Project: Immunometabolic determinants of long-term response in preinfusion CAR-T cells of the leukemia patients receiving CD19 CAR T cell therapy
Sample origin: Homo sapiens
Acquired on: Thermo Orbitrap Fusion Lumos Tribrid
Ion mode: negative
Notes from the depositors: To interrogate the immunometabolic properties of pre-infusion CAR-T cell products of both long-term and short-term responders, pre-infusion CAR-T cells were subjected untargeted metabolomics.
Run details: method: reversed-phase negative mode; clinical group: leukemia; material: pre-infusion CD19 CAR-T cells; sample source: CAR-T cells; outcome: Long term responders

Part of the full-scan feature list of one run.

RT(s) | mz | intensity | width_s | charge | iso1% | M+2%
2 | 476.7768 | 3.3e5 | 7 | - | - | -
2 | 672.6557 | 3.2e5 | 3 | 1 | 23 | 33
2 | 421.7976 | 3.2e5 | 3 | - | - | -
2 | 321.8726 | 3.2e5 | 2 | 1 | 14 | -
2 | 224.9090 | 3.0e5 | 2 | - | - | -
2 | 144.9436 | 3.0e5 | 9 | - | - | -
2 | 340.8361 | 2.9e5 | 6 | 1 | 12 | -
2 | 349.8676 | 2.9e5 | 7 | - | - | -
2 | 160.9182 | 2.7e5 | 4 | - | - | -
2 | 406.7937 | 2.6e5 | 3 | 1 | 31 | -
2 | 325.8544 | 2.5e5 | 2 | - | - | -
2 | 340.8552 | 2.4e5 | 7 | 1 | 11 | -
2 | 305.8622 | 2.3e5 | 3 | - | - | -
2 | 280.8692 | 2.3e5 | 3 | - | - | -
2 | 306.8689 | 2.3e5 | 5 | - | - | -
2 | 187.9422 | 2.3e5 | 2 | - | - | -
2 | 163.9291 | 2.3e5 | 2 | - | - | -
2 | 486.7867 | 2.2e5 | 6 | 1 | 11 | -
2 | 191.9241 | 2.2e5 | 4 | - | - | -
2 | 558.7168 | 2.1e5 | 6 | 1 | 24 | 26
2 | 179.9366 | 1.9e5 | 5 | - | - | -
2 | 334.8439 | 1.9e5 | 5 | - | - | -
2 | 386.8418 | 1.8e5 | 7 | - | - | -
2 | 362.8759 | 1.8e5 | 2 | 1 | 24 | -
2 | 499.7814 | 1.8e5 | 2 | - | - | -
2 | 772.5805 | 1.7e5 | 5 | - | - | -
2 | 324.8466 | 1.7e5 | 2 | - | - | -
2 | 292.8694 | 1.7e5 | 6 | - | - | -
2 | 622.7075 | 1.6e5 | 8 | - | - | -
2 | 231.8949 | 1.6e5 | 5 | - | - | -
2 | 202.0433 | 1.5e5 | 3 | - | - | -
2 | 202.1025 | 1.4e5 | 3 | - | - | -
2 | 571.7106 | 1.4e5 | 2 | 1 | 29 | -
2 | 667.6542 | 1.3e5 | 3 | - | - | -
2 | 698.6550 | 1.2e5 | 6 | - | - | -
2 | 240.9110 | 1.2e5 | 2 | - | - | -
2 | 332.8279 | 1.2e5 | 4 | - | - | -
2 | 671.6497 | 1.1e5 | 13 | - | - | -
2 | 670.6589 | 1.1e5 | 3 | - | - | -
2 | 147.9393 | 1.1e5 | 6 | - | - | -
2 | 278.8535 | 1.1e5 | 2 | - | - | -
2 | 279.8613 | 1.1e5 | 2 | - | - | -
2 | 699.6517 | 1.1e5 | 4 | - | - | -
2 | 567.7276 | 1.0e5 | 6 | - | - | -
2 | 306.8594 | 1.0e5 | 2 | - | - | -
2 | 425.7794 | 9.8e4 | 2 | - | - | -
2 | 466.8148 | 9.8e4 | 7 | - | - | -
2 | 263.8664 | 9.7e4 | 3 | - | - | -
2 | 304.8570 | 9.5e4 | 2 | - | - | -
2 | 103.9204 | 9.3e4 | 5 | - | - | -
2 | 202.1120 | 9.3e4 | 3 | - | - | -
2 | 229.9162 | 9.1e4 | 3 | - | - | -
2 | 218.8687 | 8.1e4 | 2 | - | - | -
2 | 298.8354 | 8.1e4 | 9 | - | - | -
2 | 264.8743 | 8.1e4 | 3 | - | - | -
2 | 191.9290 | 7.7e4 | 7 | - | - | -
2 | 570.7145 | 7.7e4 | 2 | - | - | -
2 | 260.8632 | 7.4e4 | 4 | - | - | -
2 | 704.6479 | 7.1e4 | 3 | - | - | -
2 | 550.7287 | 6.7e4 | 3 | - | - | -
2 | 808.2863 | 6.4e4 | 3 | - | - | -
2 | 105.9360 | 6.3e4 | 12 | - | - | -
2 | 846.5815 | 6.3e4 | 3 | - | - | -
2 | 395.7813 | 6.3e4 | 2 | - | - | -
2 | 419.8028 | 6.3e4 | 2 | - | - | -
2 | 351.8541 | 6.2e4 | 2 | - | - | -
2 | 628.7212 | 6.2e4 | 2 | - | - | -
2 | 630.7212 | 6.0e4 | 2 | - | - | -
2 | 586.6916 | 5.7e4 | 6 | - | - | -
2 | 364.7990 | 5.6e4 | 2 | - | - | -
2 | 217.8610 | 5.6e4 | 3 | - | - | -
2 | 104.9283 | 5.3e4 | 2 | - | - | -
2 | 294.8697 | 5.2e4 | 2 | - | - | -
2 | 338.8403 | 5.2e4 | 3 | - | - | -
2 | 424.7841 | 5.0e4 | 2 | - | - | -
2 | 434.8057 | 4.9e4 | 5 | - | - | -
2 | 396.7887 | 4.9e4 | 4 | - | - | -
2 | 620.7118 | 4.7e4 | 4 | - | - | -
2 | 412.7854 | 4.7e4 | 3 | - | - | -
2 | 205.9228 | 4.5e4 | 2 | - | - | -
2 | 497.7871 | 4.5e4 | 2 | - | - | -
2 | 186.9337 | 4.4e4 | 2 | - | - | -
2 | 100.9536 | 4.4e4 | 9 | - | - | -
3 | 479.7911 | 1.5e5 | 2 | - | - | -
3 | 486.7664 | 1.3e5 | 6 | - | - | -
3 | 376.8177 | 1.2e5 | 4 | - | - | -
3 | 196.8952 | 7.8e4 | 16 | - | - | -
3 | 331.8644 | 7.6e4 | 3 | - | - | -
3 | 114.0198 | 6.5e4 | 13 | - | - | -
3 | 768.6382 | 6.2e4 | 6 | 1 | 22 | -
3 | 551.7267 | 5.4e4 | 6 | - | - | -
3 | 398.7603 | 4.7e4 | 7 | - | - | -
3 | 208.9839 | 5.6e4 | 6 | - | - | -
4 | 115.0402 | 8.8e4 | 23 | - | - | -
4 | 141.0308 | 7.9e4 | 25 | - | - | -
4 | 129.0559 | 6.7e4 | 48 | - | - | -
4 | 106.9438 | 5.7e4 | 43 | - | - | -
4 | 116.9831 | 4.7e4 | 5 | - | - | -
5 | 112.9858 | 1.7e5 | 4 | - | - | -
6 | 544.6913 | 9.2e4 | 8 | - | - | -
6 | 472.7610 | 8.6e4 | 9 | 1 | 18 | 51
6 | 135.0450 | 7.2e4 | 27 | - | - | -
6 | 126.9052 | 2.4e5 | 5 | - | - | -
6 | 127.0151 | 1.8e5 | 54 | - | - | -
6 | 202.0993 | 1.8e5 | 6 | - | - | -
6 | 121.0296 | 1.2e5 | 42 | - | - | -
6 | 154.0149 | 6.4e4 | 16 | - | - | -
6 | 138.0198 | 6.3e4 | 48 | - | - | -
6 | 137.0246 | 6.1e4 | 48 | - | - | -
6 | 115.0151 | 5.3e4 | 48 | - | - | -
6 | 112.0154 | 4.9e4 | 47 | - | - | -
6 | 166.0512 | 4.4e4 | 25 | - | - | -
6 | 112.0042 | 4.4e4 | 15 | - | - | -
7 | 326.8304 | 3.1e5 | 13 | - | - | -
7 | 202.4739 | 1.5e5 | 2 | - | - | -
7 | 202.0452 | 1.0e5 | 4 | - | - | -
7 | 328.8280 | 9.1e4 | 13 | - | - | -
7 | 113.0245 | 6.9e4 | 50 | - | - | -
7 | 149.0246 | 6.2e4 | 31 | - | - | -
7 | 152.0356 | 6.1e4 | 19 | - | - | -
7 | 123.0089 | 5.4e4 | 48 | - | - | -
7 | 311.9752 | 4.8e4 | 12 | - | - | -
10 | 126.9052 | 2.9e5 | 3 | - | - | -
10 | 202.0579 | 8.4e4 | 6 | - | - | -
11 | 180.9000 | 2.2e5 | 22 | - | - | -
12 | 136.9100 | 1.2e5 | 22 | - | - | -
12 | 126.9052 | 3.2e5 | 6 | - | - | -
12 | 117.9288 | 1.7e5 | 6 | - | - | -
12 | 599.7176 | 1.7e5 | 12 | 1 | 20 | -
12 | 201.6819 | 8.3e4 | 3 | - | - | -
12 | 202.4721 | 8.0e4 | 7 | - | - | -
12 | 137.0358 | 7.5e4 | 51 | - | - | -
12 | 451.7916 | 7.3e4 | 19 | - | - | -
12 | 656.7156 | 5.7e4 | 19 | 1 | 31 | -
12 | 420.7896 | 4.5e4 | 17 | - | - | -
13 | 162.0423 | 5.1e4 | 48 | - | - | -
14 | 145.0508 | 8.8e4 | 50 | - | - | -
14 | 466.7945 | 5.9e4 | 20 | - | - | -
14 | 170.8712 | 4.4e4 | 19 | - | - | -
14 | 134.8655 | 3.1e5 | 15 | - | - | -
14 | 202.0612 | 3.0e5 | 3 | - | - | -
14 | 117.9288 | 2.0e5 | 3 | - | - | -
14 | 202.0994 | 1.5e5 | 3 | - | - | -
14 | 202.0549 | 1.4e5 | 6 | - | - | -
14 | 201.6849 | 1.2e5 | 2 | - | - | -
14 | 111.0201 | 1.2e5 | 25 | - | - | -
14 | 521.7741 | 1.2e5 | 19 | - | - | -
14 | 136.8631 | 1.1e5 | 14 | - | - | -
14 | 297.8274 | 9.9e4 | 26 | - | - | -
14 | 202.0487 | 9.6e4 | 3 | - | - | -
14 | 182.8971 | 8.0e4 | 22 | - | - | -
14 | 496.7892 | 7.7e4 | 26 | - | - | -
14 | 494.7902 | 6.9e4 | 20 | - | - | -
14 | 601.7182 | 6.4e4 | 14 | - | - | -
14 | 159.0665 | 5.6e4 | 48 | - | - | -
14 | 570.7146 | 5.5e4 | 18 | - | - | -
14 | 443.7579 | 5.2e4 | 15 | - | - | -
14 | 667.7052 | 4.9e4 | 10 | - | - | -
14 | 128.0103 | 4.7e4 | 48 | - | - | -
16 | 135.0507 | 1.1e5 | 50 | 1 | 9 | -
17 | 126.9052 | 2.5e5 | 4 | - | - | -
19 | 123.9466 | 2.5e5 | 4 | - | - | -
22 | 290.8539 | 9.7e4 | 36 | 1 | 16 | -
22 | 123.9466 | 2.6e5 | 3 | - | - | -
22 | 118.9270 | 9.7e4 | 13 | - | - | -
22 | 615.7118 | 6.5e4 | 32 | - | - | -
23 | 498.7844 | 3.1e5 | 33 | - | - | -
23 | 202.0611 | 2.0e5 | 3 | - | - | -
23 | 375.8437 | 1.1e5 | 32 | - | - | -
23 | 202.0931 | 3.0e5 | 3 | - | - | -
23 | 126.9051 | 2.2e5 | 30 | - | - | -
23 | 201.6843 | 9.9e4 | 3 | - | - | -
23 | 202.0993 | 8.5e4 | 11 | - | - | -
23 | 202.0516 | 7.8e4 | 3 | - | - | -
26 | 202.0549 | 1.1e5 | 3 | - | - | -
26 | 202.8092 | 5.6e4 | 2 | - | - | -
26 | 202.1182 | 4.7e4 | 5 | - | - | -
26 | 112.9858 | 2.7e5 | 22 | - | - | -
26 | 202.4736 | 6.6e4 | 2 | - | - | -
27 | 202.0579 | 2.8e5 | 3 | - | - | -
27 | 202.1026 | 8.0e4 | 4 | - | - | -
27 | 202.1057 | 7.7e4 | 6 | - | - | -
27 | 202.0503 | 7.3e4 | 5 | - | - | -
28 | 202.0931 | 2.4e5 | 5 | - | - | -
28 | 202.0456 | 1.1e5 | 6 | - | - | -
29 | 118.9270 | 1.0e5 | 4 | - | - | -
30 | 121.0445 | 1.0e5 | 50 | - | - | -
32 | 227.8944 | 2.6e5 | 26 | - | - | -
32 | 217.8655 | 2.5e5 | 23 | - | - | -
32 | 202.0964 | 2.4e5 | 2 | - | - | -
32 | 135.9021 | 2.4e5 | 26 | - | - | -
32 | 197.9034 | 2.3e5 | 25 | - | - | -
32 | 146.9236 | 1.8e5 | 48 | - | - | -
32 | 205.8390 | 1.5e5 | 17 | - | - | -
32 | 118.9269 | 1.4e5 | 6 | - | - | -
32 | 122.0249 | 1.2e5 | 46 | - | - | -
32 | 117.0194 | 1.1e5 | 52 | - | - | -
32 | 205.9352 | 1.0e5 | 26 | - | - | -
32 | 407.7814 | 1.0e5 | 26 | - | - | -
32 | 162.8937 | 9.5e4 | 34 | - | - | -
